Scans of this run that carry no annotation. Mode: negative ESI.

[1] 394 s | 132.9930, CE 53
68.9958 100
91.9897 71
92.8794 11
102.9312 11
112.9871 10

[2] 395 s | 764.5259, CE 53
78.9594 100
91.9909 42
764.5330 23
281.2473 12
271.0423 9
399.7067 9
261.3143 8
65.8818 7

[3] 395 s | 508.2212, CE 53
79.9577 100
91.9882 23
91.9946 15
93.9742 9
508.2218 8
80.9656 7
328.1592 6
387.9427 6
192.0339 6
158.1878 5
64.9195 5
137.9040 5

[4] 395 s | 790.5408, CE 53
91.9901 100
78.9594 83
489.1412 21
784.1284 20
366.8844 17
59.0791 15

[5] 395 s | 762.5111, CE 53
78.9594 100
91.9896 83
762.5105 37
468.3748 17
430.9221 16
179.8941 16
586.0775 14
195.0322 14
56.8979 11

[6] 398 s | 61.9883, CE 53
61.9884 100

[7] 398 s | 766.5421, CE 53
78.9596 100
662.4771 18
583.1454 16
244.9566 15

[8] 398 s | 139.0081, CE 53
80.9657 100
91.9936 38
91.9874 15
58.9787 6

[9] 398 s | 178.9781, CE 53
84.9912 100
159.3133 33
91.9919 32
61.3057 28
159.2742 28
90.3972 27
94.6979 25

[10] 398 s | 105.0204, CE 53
91.9880 100
91.9946 86
105.0205 48
87.3745 29
86.5305 27
67.5403 24
56.2341 23
53.8062 22
59.1583 22
55.3223 20

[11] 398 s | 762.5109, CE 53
91.9911 100
78.9593 65
302.2236 18
625.9056 16
68.9925 12
61.9374 11

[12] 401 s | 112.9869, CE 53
68.9959 100
112.9871 4

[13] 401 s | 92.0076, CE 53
76.5390 100
75.3844 91
50.7940 91
73.1089 89
79.3207 87

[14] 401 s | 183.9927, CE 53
68.9958 100
69.9993 49
113.9904 28
91.9915 25
112.9874 13
112.8441 6
143.9016 5
78.9929 4
60.8959 4

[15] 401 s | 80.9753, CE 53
76.2378 100
69.7046 84
55.1085 77

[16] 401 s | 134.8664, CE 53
134.8669 100
92.0264 35
65.0147 17
122.0727 12
81.0952 8

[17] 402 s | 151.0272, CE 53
91.9893 100
151.0272 50
96.9955 23
140.9943 21
80.0973 17
54.0845 15

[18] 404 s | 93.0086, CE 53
93.0102 100
65.0146 96
82.1940 42
57.8434 39

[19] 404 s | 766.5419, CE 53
91.9933 100
78.9597 72
91.9871 58
568.9906 31
518.4641 30
212.7996 29
434.0439 28
660.8615 28
170.9794 28
280.8916 27
474.1736 27

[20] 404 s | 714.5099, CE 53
78.9595 100
714.5186 42
279.2331 25
255.2333 13
687.9470 10
91.9918 10
289.9437 9
62.9643 9
463.4371 9
221.8522 9
128.8419 8
87.0282 8
91.8728 8
200.2507 7
51.9563 7

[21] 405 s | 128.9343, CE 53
91.9887 100
84.9437 100
120.4912 35
75.1413 29
81.7649 26
71.1375 26
64.7723 26
50.7749 21

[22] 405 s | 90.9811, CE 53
58.5650 100

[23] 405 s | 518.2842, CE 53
518.2877 100
81.9537 83
91.9930 24
79.9580 18
83.9582 11
82.9618 10
126.0051 8
108.9781 7
83.9533 6
337.4070 5
194.0312 4
133.1245 4
395.3900 4
96.8788 4
327.0117 4

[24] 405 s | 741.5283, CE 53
91.9917 100
78.9596 62
741.5309 26
547.9603 17
178.1964 17
130.0564 15
281.1440 15
183.9291 14
80.0235 13
176.2292 13

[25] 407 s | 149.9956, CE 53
149.9961 100
106.0062 53
91.9913 43
102.0410 36
128.9525 34
51.9104 26

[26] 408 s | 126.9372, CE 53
91.9914 100
82.9465 80
124.8461 20

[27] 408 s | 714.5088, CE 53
78.9593 100
91.9880 34
91.9945 28
279.2319 13
498.7327 11
592.2741 11
280.2366 10
178.1619 10
397.0966 10
211.1761 9
79.0595 8

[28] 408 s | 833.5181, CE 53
78.9595 100
833.5232 13
255.2336 8
780.3898 7
96.9703 5
558.4749 5
716.2446 5
395.0309 5
276.9301 5
381.7240 5
604.8462 5
605.5536 4
91.9914 4
102.8615 4
71.9742 4
66.9524 3

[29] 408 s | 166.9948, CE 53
68.9960 100
58.4838 39
131.0746 35
80.7270 35
60.2063 29
52.1539 25

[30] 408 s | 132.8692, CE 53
68.9958 100
132.8693 50
91.9904 16
101.9307 11

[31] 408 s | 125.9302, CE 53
125.9301 100
83.1515 57
84.2642 54
114.1952 50
114.4668 50

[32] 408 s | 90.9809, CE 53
78.6104 100
50.4550 95
73.7077 95
50.8667 91
79.2919 88
66.3874 77
75.7038 73

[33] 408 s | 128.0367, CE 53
128.0376 100
70.8882 83
50.9998 76
57.3801 71

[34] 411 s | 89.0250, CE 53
89.0251 100
74.4257 3
53.9648 3

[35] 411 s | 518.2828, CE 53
518.2888 100
81.9536 62
79.9577 21
82.9614 9
81.9613 9
83.9580 9
108.9781 6
83.9531 4
91.9932 4
126.0047 4
106.9818 2
263.0987 2
383.2529 2
91.9880 2
166.0060 2

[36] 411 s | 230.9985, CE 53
68.9960 100
176.1569 28
212.6381 23
79.4317 21
205.2842 21
69.5631 21
74.3952 21
62.4705 21
60.8552 20
61.0897 20
57.6566 19

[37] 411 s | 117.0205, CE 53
91.9926 100
73.0300 88
79.2857 24
77.6554 22
56.2842 21
111.7287 20
81.3948 20
68.6043 17
65.0422 16

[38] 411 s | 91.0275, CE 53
57.3715 100
51.1920 90

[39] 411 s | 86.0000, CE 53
86.0004 100
72.8098 21
59.4101 20
70.9382 19
69.8500 19
56.3899 18
63.4581 18

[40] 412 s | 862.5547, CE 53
78.9594 100
91.9879 45
91.9943 41
862.5615 16
592.0158 12
195.8553 12

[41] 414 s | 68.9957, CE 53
53.8077 100
52.3202 96
60.8486 86
51.6894 83
52.9657 78

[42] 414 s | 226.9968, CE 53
91.9935 100
195.8061 78
225.1233 76
99.0098 67
192.2111 66
112.9906 63
51.0270 49

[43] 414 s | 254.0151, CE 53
61.9884 100
246.1909 4
64.2585 3
139.5181 3
63.0927 3
66.3976 3
70.2175 3

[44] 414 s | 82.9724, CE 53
75.9554 100
55.9036 92
78.8720 90
56.9955 82
67.0340 81
77.0307 81
56.0189 81
67.0568 79
57.9772 74
51.9417 69

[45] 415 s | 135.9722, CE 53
91.9924 100
91.9864 28
135.9722 26
87.0985 14
64.0650 11

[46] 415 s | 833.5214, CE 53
78.9595 100
833.5217 19
91.9899 10
521.9520 10
780.4596 9
94.8583 7

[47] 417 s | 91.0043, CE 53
50.8968 100
56.8455 91
73.9949 83
66.1525 79
53.3507 75

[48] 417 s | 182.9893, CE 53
68.9958 100
112.9871 27

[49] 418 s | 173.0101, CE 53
112.9892 100
53.4859 54
143.0000 53
86.7103 50
146.7385 47
91.9938 47
95.4342 46

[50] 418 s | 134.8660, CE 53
134.8667 100
91.9918 16
92.0264 16
65.0147 15
89.0252 11
66.0097 6
100.9317 6
70.0247 5
68.0327 5

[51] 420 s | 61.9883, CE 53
61.9883 100

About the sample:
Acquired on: Thermo Q Exactive Orbitrap
Sample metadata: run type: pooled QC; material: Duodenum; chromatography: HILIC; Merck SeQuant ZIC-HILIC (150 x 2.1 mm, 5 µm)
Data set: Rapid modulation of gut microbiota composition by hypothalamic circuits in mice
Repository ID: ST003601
